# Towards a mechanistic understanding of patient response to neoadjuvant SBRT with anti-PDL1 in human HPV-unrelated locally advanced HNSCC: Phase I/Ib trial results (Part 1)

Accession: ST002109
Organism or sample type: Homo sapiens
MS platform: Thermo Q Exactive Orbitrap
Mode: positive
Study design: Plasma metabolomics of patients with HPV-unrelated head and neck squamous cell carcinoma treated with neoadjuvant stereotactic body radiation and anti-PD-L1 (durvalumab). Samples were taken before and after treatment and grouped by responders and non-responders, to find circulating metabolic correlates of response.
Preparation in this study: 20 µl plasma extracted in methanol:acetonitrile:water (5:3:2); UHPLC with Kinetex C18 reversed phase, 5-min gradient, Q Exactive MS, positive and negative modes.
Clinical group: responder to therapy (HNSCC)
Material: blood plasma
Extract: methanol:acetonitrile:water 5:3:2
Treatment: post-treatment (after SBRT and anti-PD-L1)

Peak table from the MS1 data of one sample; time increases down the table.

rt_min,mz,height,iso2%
0.88,374.108,3.7e4,-
0.88,288.983,3.6e4,-
0.88,140.082,3.5e4,-
0.88,684.202,3.5e4,-
0.88,536.165,3.4e4,-
0.88,174.112,3.1e4,-
0.88,133.101,3.1e4,-
0.88,111.081,3.0e4,-
0.88,130.159,2.9e4,-
0.89,128.071,3.4e5,-
0.89,232.521,2.3e5,-
0.89,123.044,1.9e5,-
0.89,162.058,1.2e5,-
0.89,158.081,7.3e4,-
0.89,72.045,5.8e4,-
0.89,177.087,5.5e4,-
0.89,180.000,4.2e4,-
0.89,482.154,3.5e4,-
0.89,94.066,3.4e4,-
0.89,138.091,3.3e4,-
0.89,157.522,5.8e4,-
0.89,168.077,4.9e4,-
0.89,168.123,4.3e4,-
0.89,97.040,3.7e4,-
0.89,149.071,3.5e4,-
0.89,241.154,3.2e4,-
0.89,91.055,3.1e4,-
0.89,85.040,3.0e4,-
0.89,138.066,2.9e4,-
0.89,209.518,2.8e4,-
0.89,174.128,2.7e4,-
0.90,287.980,3.0e5,-
0.90,281.008,6.9e4,-
0.90,177.534,6.4e4,-
0.90,255.009,3.7e4,-
0.90,134.106,3.5e4,-
0.90,184.097,3.1e4,-
0.90,166.026,1.8e5,-
0.90,429.025,1.7e5,-
0.90,204.019,1.4e5,-
0.90,299.258,4.1e4,-
0.90,180.102,3.9e4,-
0.90,141.102,3.6e4,-
0.90,637.016,3.0e4,-
0.90,97.065,2.6e4,-
0.91,332.978,4.2e4,-
0.92,150.077,2.3e4,-
0.92,87.092,8.9e4,-
0.92,148.018,8.5e4,-
0.92,198.112,3.0e4,-
0.93,157.021,3.7e5,-
0.93,87.045,1.3e5,-
0.93,103.039,8.8e4,-
0.93,235.003,7.9e4,-
0.93,140.070,6.0e4,-
0.93,134.018,5.2e4,-
0.93,75.101,3.8e4,-
0.93,164.074,3.3e4,-
0.93,159.065,2.1e4,-
0.93,262.998,1.6e5,-
0.93,145.513,1.1e5,-
0.93,256.030,5.3e4,-
0.94,249.054,3.4e4,-
0.94,119.082,2.5e4,-
0.94,135.117,2.5e4,-
0.95,226.084,6.3e4,-
0.95,261.009,5.4e4,-
0.95,313.034,4.4e4,-
0.95,319.024,3.1e4,-
0.95,121.040,3.0e4,-
0.95,357.066,2.5e4,-
0.95,200.513,2.4e4,-
0.95,272.007,1.5e5,-
0.95,174.128,2.7e4,-
0.96,218.048,9.7e4,-
0.96,168.013,4.3e4,-
0.96,213.148,2.5e4,-
0.97,196.154,4.8e4,-
0.97,318.013,3.2e4,-
0.97,224.128,3.1e4,-
0.97,307.024,3.1e4,-
0.97,137.096,2.9e4,-
0.97,201.148,2.7e4,-
0.97,211.169,2.5e4,-
0.98,745.870,1.2e5,-
0.98,276.986,9.0e4,-
0.98,140.070,6.3e4,-
0.98,127.075,6.1e4,-
0.98,520.139,2.9e4,-
0.98,174.112,2.8e4,-
0.98,97.515,2.3e4,-
0.98,235.133,3.7e4,-
0.99,181.026,9.3e4,-
0.99,315.079,6.5e4,-
0.99,828.785,6.4e4,-
0.99,262.038,6.2e4,-
0.99,335.977,3.6e4,-
0.99,684.203,2.9e4,-
1.00,218.139,4.9e4,-
1.00,667.176,2.8e4,-
